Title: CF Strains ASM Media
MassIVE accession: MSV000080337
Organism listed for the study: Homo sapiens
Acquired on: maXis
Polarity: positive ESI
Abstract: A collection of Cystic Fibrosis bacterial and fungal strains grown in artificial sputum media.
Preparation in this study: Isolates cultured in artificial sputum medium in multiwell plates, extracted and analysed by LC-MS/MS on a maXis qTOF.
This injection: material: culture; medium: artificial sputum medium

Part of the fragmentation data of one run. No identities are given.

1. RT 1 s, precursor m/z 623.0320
Mass;Intensity
540.0065;999
623.0321;925
477.9916;412
558.0172;404
393.9700;267
413.9755;215
455.9891;211
415.9701;209
475.9956;189
541.0115;171

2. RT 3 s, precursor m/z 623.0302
Mass;Intensity
540.0065;999
623.0310;948
558.0138;327
475.9929;324
455.9902;244
393.9749;223
541.0140;221
477.9901;207
413.9757;159
125.9885;117

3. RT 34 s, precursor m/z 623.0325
Mass;Intensity
540.0060;999
623.0319;917
477.9893;450
558.0135;290
393.9729;236
455.9863;196
475.9954;171
351.9637;139
541.0070;124
457.9907;117

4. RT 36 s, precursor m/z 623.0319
Mass;Intensity
623.0313;999
540.0052;952
558.0156;300
477.9884;295
475.9917;294
413.9793;249
415.9742;226
455.9882;226
393.9727;203
331.9543;166

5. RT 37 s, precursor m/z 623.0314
Mass;Intensity
623.0335;999
540.0065;711
477.9901;335
558.0159;245
415.9756;200
455.9886;161
541.0107;145
475.9947;121
395.9698;108
413.9782;95

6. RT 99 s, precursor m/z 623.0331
Mass;Intensity
540.0070;999
623.0336;902
558.0169;339
477.9863;281
455.9848;223
393.9701;217
269.9361;153
475.9924;146
413.9802;109
541.0046;95

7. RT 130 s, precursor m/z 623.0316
Mass;Intensity
623.0312;999
540.0052;969
477.9901;326
393.9699;305
558.0159;286
475.9912;235
541.0063;232
413.9759;165
455.9871;164
331.9529;160

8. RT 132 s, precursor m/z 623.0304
Mass;Intensity
540.0073;999
623.0331;570
477.9931;339
393.9710;280
558.0214;252
475.9937;170
415.9718;164
455.9895;140
541.0089;123
353.9568;113

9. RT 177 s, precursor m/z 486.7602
Mass;Intensity
203.1024;999
245.1148;281
217.1347;269
185.1611;182
187.1173;170
286.1608;167
458.2440;163
204.1072;157
127.0851;147
212.1013;144

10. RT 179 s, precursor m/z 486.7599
Mass;Intensity
203.1017;999
245.1142;439
155.0807;378
127.0855;344
258.1588;298
217.1324;236
327.1271;215
458.2462;200
241.1297;190
204.1043;173

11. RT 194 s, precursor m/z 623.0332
Mass;Intensity
540.0039;999
623.0338;816
541.0101;322
477.9914;254
393.9694;251
558.0139;235
455.9795;200
331.9551;188
415.9713;179
475.9930;167

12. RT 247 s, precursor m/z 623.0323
Mass;Intensity
540.0059;999
623.0307;999
477.9885;721
558.0222;378
393.9702;357
415.9734;298
475.9954;202
478.9902;201
455.9887;200
413.9768;189

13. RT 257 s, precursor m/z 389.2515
Mass;Intensity
389.2482;999
295.2023;143
131.0251;125
303.1930;122
147.0778;113
201.9957;105
335.0393;104
102.0870;102
202.1087;91
216.1203;88

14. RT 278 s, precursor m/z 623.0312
Mass;Intensity
540.0053;999
623.0321;747
558.0161;377
477.9930;335
475.9930;266
393.9694;202
455.9861;188
413.9797;150
415.9681;150
457.9783;150

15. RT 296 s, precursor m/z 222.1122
Mass;Intensity
179.0604;999
152.0480;346
153.0422;174
207.0577;97
197.0705;81
175.0230;80
190.1616;80
107.0568;78
170.0555;78
125.0359;77

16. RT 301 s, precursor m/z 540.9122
Mass;Intensity
379.0328;999
354.9451;976
381.0305;780
352.9488;573
153.0010;406
538.9119;349
382.0437;252
444.9240;252
218.0151;205
380.0345;193

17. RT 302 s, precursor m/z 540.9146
Mass;Intensity
381.0312;999
379.0322;924
354.9452;652
352.9485;646
152.9997;422
540.9122;413
210.0677;374
200.9540;251
380.0388;243
209.0595;208

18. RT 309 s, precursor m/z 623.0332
Mass;Intensity
623.0325;999
540.0052;858
558.0184;598
477.9901;396
415.9745;378
475.9938;328
413.9768;210
393.9708;183
331.9564;153
541.0042;150

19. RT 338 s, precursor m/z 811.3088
Mass;Intensity
425.1364;999
426.1400;284
411.1769;169
715.1346;143
466.8004;132
141.0559;130
184.0695;128
735.9573;126
617.0627;124
429.1473;121

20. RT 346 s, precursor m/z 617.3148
Mass;Intensity
540.0051;999
617.3106;820
477.9886;694
271.9523;436
447.1787;421
475.9943;405
315.1083;368
459.2332;347
193.1196;342
395.9651;337

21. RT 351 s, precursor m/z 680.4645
Mass;Intensity
680.4572;999
622.0200;450
245.1410;375
438.2977;338
244.9885;300
213.0714;277
413.0289;272
477.3773;253
581.1347;253
151.0091;249

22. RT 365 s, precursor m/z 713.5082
Mass;Intensity
299.3060;999
300.3086;331
282.2762;242
297.2934;188
283.2783;141
280.2653;74
438.1939;72
301.3093;67
284.2835;65
437.1993;59

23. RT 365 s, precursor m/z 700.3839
Mass;Intensity
286.1806;999
287.1829;199
437.1928;123
184.0732;101
445.2330;62
680.0596;61
499.1668;57
119.0840;55
307.2003;55
128.9535;53

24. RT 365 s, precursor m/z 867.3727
Mass;Intensity
453.1670;999
454.1713;379
437.1921;260
455.1743;157
281.1450;61
453.4455;60
456.1736;58
418.4070;53
605.5516;52
778.9919;52

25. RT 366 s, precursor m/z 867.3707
Mass;Intensity
453.1672;999
454.1706;368
437.1889;111
455.1674;96
456.1707;54
605.5445;48
340.9008;42
438.0488;41

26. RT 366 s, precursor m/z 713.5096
Mass;Intensity
299.3063;999
282.2790;334
300.3101;325
297.2918;167
280.2728;114
283.2809;110
437.1916;103
298.2958;91
472.1666;77
85.0265;73

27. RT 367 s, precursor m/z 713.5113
Mass;Intensity
299.3055;999
437.1941;450
300.3083;427
282.2757;247
297.2905;233
577.5203;163
145.0595;156
298.8781;144
485.2443;125
233.1772;118

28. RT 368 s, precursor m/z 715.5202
Mass;Intensity
299.3065;999
117.0908;574
300.3034;390
577.5150;386
437.1897;321
575.5140;186
209.0599;172
85.0980;154
233.1789;149
118.0906;140

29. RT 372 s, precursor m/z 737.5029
Mass;Intensity
737.5015;999
437.1985;573
323.3018;341
320.1828;185
323.3536;141
210.9238;137
246.9964;130
199.1803;124
325.2263;119
153.0951;117

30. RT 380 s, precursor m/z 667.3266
Mass;Intensity
497.1972;999
251.0470;235
622.0249;233
525.2172;209
667.3174;209
498.1991;207
497.2593;162
526.2518;162
80.0177;157
164.9296;152
